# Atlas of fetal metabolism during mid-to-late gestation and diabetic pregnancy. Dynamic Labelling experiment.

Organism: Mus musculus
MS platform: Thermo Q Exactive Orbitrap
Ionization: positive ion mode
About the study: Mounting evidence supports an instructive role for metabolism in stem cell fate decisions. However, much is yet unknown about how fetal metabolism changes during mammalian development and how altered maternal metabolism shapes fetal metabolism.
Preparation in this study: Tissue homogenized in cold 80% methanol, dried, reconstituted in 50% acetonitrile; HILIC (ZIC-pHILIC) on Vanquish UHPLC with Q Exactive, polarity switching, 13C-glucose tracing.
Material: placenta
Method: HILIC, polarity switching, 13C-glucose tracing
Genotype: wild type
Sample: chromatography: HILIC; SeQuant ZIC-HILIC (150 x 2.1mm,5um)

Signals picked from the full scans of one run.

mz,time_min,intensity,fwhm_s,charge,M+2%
157.0968,7.85,1.0e4,31,-,-
119.0582,7.90,8.2e4,16,-,-
315.0790,7.90,7.9e4,29,-,-
503.1288,7.90,6.5e4,19,1,-
175.1076,7.90,5.0e4,22,-,-
116.1070,7.90,3.7e4,19,-,-
306.1285,7.90,3.2e4,22,-,-
546.2010,7.90,3.2e4,54,-,-
265.1386,7.90,2.7e4,13,-,-
73.0402,7.90,2.4e4,13,-,-
332.0375,7.90,2.3e4,32,-,-
525.1108,7.90,2.3e4,19,-,-
213.1230,7.90,1.8e4,35,-,-
326.0298,7.90,1.5e4,25,-,-
509.1493,7.90,1.5e4,16,-,-
333.1755,7.90,9.4e3,13,-,-
493.1212,7.95,9.4e4,12,-,-
189.0975,7.95,5.6e4,19,-,-
471.1389,7.95,5.4e4,12,-,-
100.0508,7.95,4.0e4,16,-,-
431.1177,7.95,2.1e4,16,-,-
531.1338,7.95,2.0e4,38,-,-
254.0184,7.95,1.9e4,16,-,-
70.0657,7.95,1.9e4,16,-,-
74.0242,8.01,8.0e4,25,-,-
136.0508,8.01,7.8e4,9,-,-
421.1096,8.01,7.2e4,12,-,-
164.0913,8.01,4.8e4,19,-,-
246.1555,8.01,4.6e4,22,-,-
186.1232,8.01,3.5e4,156,-,-
80.9732,8.01,2.5e4,19,-,-
184.2732,8.01,2.1e4,35,-,-
306.0922,8.01,1.9e4,38,-,-
177.1004,8.01,1.7e4,12,-,-
158.0810,8.01,1.7e4,103,-,-
115.0867,8.06,7.9e4,22,-,-
98.9844,8.06,7.7e4,19,-,-
86.0969,8.06,7.5e4,13,-,-
184.0454,8.06,6.8e4,16,-,-
271.0351,8.06,5.8e4,13,-,-
